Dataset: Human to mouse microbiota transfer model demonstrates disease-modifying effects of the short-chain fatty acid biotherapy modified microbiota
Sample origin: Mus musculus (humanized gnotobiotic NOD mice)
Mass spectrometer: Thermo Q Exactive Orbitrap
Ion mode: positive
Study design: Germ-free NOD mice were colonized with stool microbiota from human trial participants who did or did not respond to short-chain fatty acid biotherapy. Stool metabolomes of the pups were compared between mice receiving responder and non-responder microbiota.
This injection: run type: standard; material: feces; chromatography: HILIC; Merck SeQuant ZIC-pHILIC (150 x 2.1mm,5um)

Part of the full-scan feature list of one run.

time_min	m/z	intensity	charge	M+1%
12.00	128.9537	9.9e6	1	2
12.00	173.0425	9.3e6	1	7
12.05	104.0780	1.1e6	-	-
12.05	104.0589	1.0e6	-	-
12.10	104.0707	1.2e8	1	4
12.13	104.0828	1.2e6	-	-
12.14	104.0634	1.1e6	-	-
12.24	235.0815	1.1e6	-	-
12.30	239.1032	2.4e6	1	14
12.41	152.0709	4.2e6	-	-
12.44	97.9915	1.2e6	-	-
12.44	152.0573	8.1e5	-	-
12.46	276.0942	1.1e6	1	14
12.46	174.0391	1.0e6	-	-
12.47	276.1197	2.3e6	-	-
12.47	351.2508	2.2e6	-	-
12.47	197.0791	2.1e6	1	10
12.47	192.1239	1.4e6	-	-
12.47	276.1032	1.3e6	-	-
12.49	175.0970	1.1e6	-	-
12.49	157.0863	8.7e5	-	-
12.52	276.1443	3.1e8	1	13
12.52	224.1286	2.7e6	-	-
12.52	85.0288	1.6e6	-	-
12.54	351.7523	9.6e5	-	-
12.55	234.9183	2.1e6	-	-
12.57	168.9465	1.9e6	-	-
12.66	116.0708	2.7e6	-	-
12.69	114.0551	5.2e7	1	6
12.91	160.0721	9.6e5	-	-
13.01	162.1129	8.6e6	1	8
13.05	97.9914	1.3e6	-	-
13.07	175.0582	9.7e5	-	-
13.12	215.0531	2.7e6	1	8
13.30	97.9915	1.3e6	-	-
13.56	210.1243	2.5e6	1	12
13.63	217.0688	2.7e6	1	9
13.63	238.0926	9.6e5	-	-
14.28	205.0688	2.7e6	-	-
14.33	133.0610	1.5e6	1	5
14.36	192.0660	8.3e6	1	11
14.36	146.0603	1.4e6	1	10
14.36	155.0430	1.0e6	-	-
14.42	202.0341	2.6e6	1	7
14.44	180.0520	3.1e6	1	7
14.71	130.1593	2.3e6	1	9
14.71	180.0330	1.0e6	1	8
14.79	162.0765	1.0e7	1	5
14.79	167.0319	7.1e6	1	7
14.79	145.0499	2.7e6	1	8
14.98	268.8936	1.2e6	-	-
15.12	131.0818	5.2e6	1	7
15.12	219.0271	1.2e6	-	-
15.14	203.0532	5.0e6	1	8
15.36	184.0739	5.7e6	-	-
15.38	104.0707	1.4e6	-	-
15.40	122.0814	4.3e6	-	-
15.49	362.1659	1.1e6	-	-
15.51	151.0393	3.4e6	1	10
15.54	367.1213	1.6e6	1	19
15.71	138.0916	5.4e6	-	-
15.75	120.0810	3.5e7	1	9
15.78	146.1655	1.2e6	-	-
15.92	288.0936	9.2e6	1	13
16.24	144.9277	1.4e6	-	-
16.41	104.0707	1.0e6	-	-
16.46	250.0514	2.3e6	1	9
16.49	527.1594	1.4e6	1	22
16.51	522.2038	2.8e6	1	22
16.56	177.0987	3.4e7	1	5
16.60	160.0721	1.3e6	-	-
16.62	142.1230	9.7e5	-	-
16.91	102.1279	1.5e6	1	8
17.85	260.0438	1.1e6	-	-
18.15	202.9222	1.6e6	-	-
18.15	162.9295	1.4e6	-	-
18.63	164.9209	1.3e6	-	-
18.77	142.9389	1.6e6	-	-
18.77	262.8882	1.1e6	-	-
20.42	268.8937	8.9e5	-	-
20.69	104.1071	1.4e6	1	6
20.74	89.0710	7.7e5	-	-
20.77	202.9222	1.5e6	-	-
20.89	89.0710	7.6e5	-	-
20.93	166.0899	1.2e6	-	-
20.93	89.0710	8.3e5	-	-
21.08	89.0710	8.1e5	-	-
21.53	162.9295	1.5e6	-	-
21.56	146.1655	1.5e6	-	-
21.79	97.9915	4.2e6	-	-
21.88	139.0182	3.1e6	-	-
24.42	105.0701	1.8e6	-	-
25.20	212.0873	1.1e6	-	-
25.26	105.0701	1.8e6	-	-
25.28	104.0707	7.9e5	-	-
25.87	105.0700	1.8e6	-	-
26.26	97.9915	4.7e6	-	-
26.26	105.0701	1.8e6	-	-
26.35	87.0999	9.1e5	1	5
26.55	86.0965	1.4e7	1	7
